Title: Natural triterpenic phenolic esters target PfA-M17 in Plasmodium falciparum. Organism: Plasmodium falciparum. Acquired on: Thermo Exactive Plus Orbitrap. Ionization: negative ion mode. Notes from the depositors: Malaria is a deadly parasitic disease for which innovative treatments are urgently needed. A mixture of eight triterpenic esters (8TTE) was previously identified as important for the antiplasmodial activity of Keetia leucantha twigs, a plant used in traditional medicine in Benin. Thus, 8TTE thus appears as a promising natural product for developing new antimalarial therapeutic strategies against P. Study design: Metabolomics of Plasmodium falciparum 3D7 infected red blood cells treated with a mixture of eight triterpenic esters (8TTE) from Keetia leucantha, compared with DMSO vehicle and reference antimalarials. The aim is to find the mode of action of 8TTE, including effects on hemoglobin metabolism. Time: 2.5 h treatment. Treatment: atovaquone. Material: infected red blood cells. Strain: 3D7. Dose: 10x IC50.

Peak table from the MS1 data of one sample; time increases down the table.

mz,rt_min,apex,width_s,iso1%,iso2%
336.253,20.83,1.7e6,6,21,-
389.262,20.83,1.5e6,5,-,-
526.457,20.83,1.3e6,12,38,-
344.259,20.83,1.3e6,4,23,-
392.243,20.83,1.2e6,4,22,-
414.285,20.83,1.1e6,7,24,-
705.551,20.83,1.0e6,4,52,-
363.241,20.83,8.6e5,6,-,-
457.282,20.83,8.4e5,6,31,34
327.264,20.83,8.2e5,14,-,-
677.592,20.83,7.7e5,4,50,-
429.323,20.83,7.0e5,7,-,-
493.363,20.83,7.0e5,13,29,-
449.337,20.83,5.2e5,18,-,-
510.389,20.83,4.9e5,7,-,-
583.478,20.83,4.8e5,4,-,-
335.210,20.83,4.7e5,7,-,-
611.509,20.83,4.6e5,3,-,-
454.353,20.83,4.3e5,7,-,-
653.520,20.83,3.8e5,13,-,-
337.285,20.84,2.3e6,11,22,-
652.536,20.84,1.7e6,4,37,10
405.288,20.84,5.7e5,12,-,-
397.225,20.84,5.0e5,4,-,-
460.366,20.84,4.7e5,8,-,-
691.572,20.84,4.2e5,6,-,-
456.351,20.84,4.1e5,12,-,-
393.347,20.85,1.2e6,8,25,-
334.238,20.86,3.0e6,6,21,-
484.410,20.86,1.9e6,7,30,-
445.306,20.86,1.5e6,6,23,-
456.343,20.86,7.6e5,7,21,-
404.267,20.87,2.0e6,5,18,29
455.348,20.87,1.4e6,12,-,-
369.311,20.87,1.2e6,10,25,-
431.303,20.87,5.9e5,10,-,-
391.295,20.87,4.3e5,12,-,-
451.316,20.87,1.5e6,16,30,-
391.272,20.87,1.0e6,7,-,-
458.314,20.87,6.2e5,10,-,-
453.332,20.88,3.4e6,6,24,-
355.295,20.88,1.9e6,15,22,-
283.274,20.88,8.4e5,6,21,-
438.332,20.88,4.9e5,7,-,-
407.327,20.89,3.1e6,8,27,-
433.306,20.89,2.2e6,6,22,-
482.358,20.89,8.8e5,9,31,-
323.269,20.89,7.0e5,7,-,-
447.306,20.90,1.5e6,6,-,-
422.338,20.90,6.0e5,10,25,-
250.144,20.90,5.9e5,5,-,-
263.212,20.91,5.4e5,6,-,-
443.303,20.92,2.4e6,7,30,26
429.331,20.92,2.3e6,6,26,-
342.264,20.92,2.3e6,6,21,-
377.280,20.92,1.5e6,7,24,-
443.384,20.93,2.1e6,5,25,-
373.269,20.93,1.0e6,6,-,-
421.379,20.93,8.2e5,15,29,-
332.222,20.93,8.0e5,10,-,-
445.291,20.93,4.8e5,6,-,-
362.269,20.93,4.2e5,6,-,-
634.478,20.93,4.1e5,7,-,-
430.279,20.94,3.6e6,5,24,4
295.238,20.94,4.1e5,6,-,-
764.520,20.95,2.8e6,77,47,-
381.311,20.95,6.5e5,12,-,-
305.211,20.95,4.7e5,8,-,-
382.295,20.95,4.3e5,15,-,-
740.521,20.96,1.6e6,75,-,-
435.285,20.96,1.4e6,5,29,52
717.525,20.96,8.6e5,121,25,-
455.384,20.96,8.3e5,8,34,-
262.180,20.96,7.6e5,6,-,-
417.288,20.96,7.5e5,8,20,-
471.261,20.96,4.6e5,5,-,-
267.196,20.96,4.2e5,9,-,-
436.317,20.96,4.1e5,7,-,-
376.261,20.97,1.6e6,5,20,-
461.322,20.97,8.7e5,8,-,-
330.220,20.97,5.7e5,6,-,-
477.368,20.97,5.4e5,34,29,-
343.259,20.98,2.1e6,6,-,-
447.334,20.98,1.9e6,6,27,28
459.334,20.98,5.3e5,5,29,-
483.379,20.99,1.6e6,5,28,-
294.243,20.99,5.5e5,7,-,-
429.368,20.99,4.8e5,6,-,-
433.318,20.99,3.8e5,8,-,-
499.374,21.00,1.2e6,6,28,-
390.288,21.00,6.6e5,5,-,-
512.441,21.01,8.7e5,23,35,-
475.329,21.01,7.5e5,5,-,-
344.279,21.01,4.7e5,6,-,-
414.332,21.02,6.6e5,7,25,-
334.285,21.02,9.3e5,8,21,-
252.232,21.02,4.2e5,5,-,-
325.183,21.03,1.6e6,7,19,-
596.571,21.03,5.5e5,9,39,-
441.287,21.03,4.7e5,8,-,-
325.285,21.03,3.8e5,8,-,-
436.353,21.03,3.8e5,10,-,-
405.311,21.04,8.7e5,7,28,-
496.374,21.05,8.1e5,8,28,-
334.239,21.06,1.3e6,5,-,-
472.329,21.06,5.6e5,7,-,-
378.247,21.06,4.1e5,5,-,-
424.342,21.07,1.4e6,7,29,17
614.509,21.07,7.5e5,4,43,-
448.305,21.07,5.7e5,5,26,-
465.332,21.08,4.0e6,8,27,5
399.358,21.08,2.0e6,8,26,-
373.261,21.08,2.0e6,6,41,-
337.285,21.09,3.5e6,11,22,-
568.431,21.10,1.1e6,6,33,-
297.242,21.10,6.8e5,6,-,-
345.254,21.10,4.2e5,5,-,-
387.322,21.11,6.7e5,5,-,-
307.274,21.11,3.8e5,5,-,-
367.295,21.12,1.7e6,6,22,-
755.660,21.12,1.5e6,5,51,13
380.279,21.12,5.6e5,7,25,-
399.321,21.13,2.3e6,7,25,-
475.390,21.13,1.9e6,6,25,-
457.363,21.13,8.4e5,15,25,-
713.577,21.13,4.0e5,5,44,-
384.274,21.14,3.5e6,5,22,-
324.253,21.14,6.7e5,6,23,-
519.397,21.14,4.9e5,5,26,-
499.337,21.14,4.6e5,8,-,-
474.394,21.14,4.3e5,6,-,-
378.336,21.14,3.8e5,7,-,-
365.280,21.15,2.9e6,6,22,-
353.316,21.15,5.7e5,7,-,-
568.504,21.16,1.1e6,16,35,-
409.342,21.17,1.0e6,13,-,-
263.164,21.18,2.6e6,7,18,-
429.295,21.18,1.6e6,6,24,-
470.366,21.18,1.4e6,12,-,-
445.319,21.18,1.0e6,9,27,28
444.343,21.18,4.5e5,8,-,-
485.358,21.18,1.5e6,7,29,-
461.314,21.18,6.6e5,6,26,-
430.327,21.18,6.0e5,7,21,-
449.337,21.18,4.6e5,15,27,-
466.363,21.18,4.3e5,12,-,-
498.353,21.18,4.2e5,7,-,-
311.222,21.18,3.9e5,5,-,-
414.285,21.19,7.6e5,10,26,-
430.279,21.20,2.6e6,5,26,-
376.261,21.21,2.7e6,5,20,-
443.384,21.21,1.5e6,6,25,-
384.253,21.21,9.9e5,5,27,-
340.284,21.21,8.8e5,5,20,-
403.316,21.21,4.3e5,35,-,-
474.345,21.21,4.0e5,10,-,-
368.327,21.22,1.8e6,9,25,-
391.272,21.22,1.5e6,6,21,31
486.389,21.22,1.2e6,21,29,-
493.327,21.22,7.0e5,5,28,-
455.311,21.23,9.1e5,14,23,-
407.326,21.24,3.2e6,6,25,-
443.303,21.24,1.4e6,6,27,27
495.379,21.24,5.9e5,7,28,-
272.222,21.25,3.2e6,5,17,-
399.358,21.25,1.3e6,6,26,-
321.254,21.25,3.9e5,6,-,-
393.311,21.26,1.1e6,8,26,-
356.243,21.27,4.0e5,6,-,-
368.279,21.28,9.5e5,11,20,-
470.358,21.28,6.9e5,7,26,-
319.227,21.30,3.5e6,7,21,-
399.285,21.30,1.8e6,7,23,-
290.212,21.30,5.3e5,5,-,-
342.264,21.30,4.9e5,7,-,-
465.332,21.31,3.5e6,6,29,-
404.304,21.31,1.7e6,6,-,-
407.267,21.31,5.5e5,6,-,-
431.311,21.32,1.6e6,6,22,-
428.319,21.32,3.8e5,11,-,-
425.301,21.33,2.8e6,5,26,-
406.301,21.33,5.2e5,6,27,-
290.175,21.34,6.3e5,5,-,-
632.170,21.35,2.8e6,8,39,8
485.430,21.35,4.0e5,6,31,-
646.186,21.35,2.4e6,8,41,9
526.457,21.35,2.1e6,7,33,-
474.394,21.35,1.4e6,6,-,-
306.243,21.35,5.6e5,5,21,-
827.754,21.36,7.2e5,5,52,17
518.401,21.36,4.4e5,6,-,-
411.358,21.37,2.3e6,10,25,12
519.397,21.37,9.9e5,6,28,-
447.334,21.37,7.4e5,20,26,-
837.701,21.37,6.7e5,5,53,-
373.261,21.37,6.5e5,7,23,-
423.321,21.38,4.0e6,7,25,4
412.317,21.38,1.1e6,5,23,-
339.199,21.38,6.0e5,7,21,-
469.399,21.38,4.2e5,19,28,-
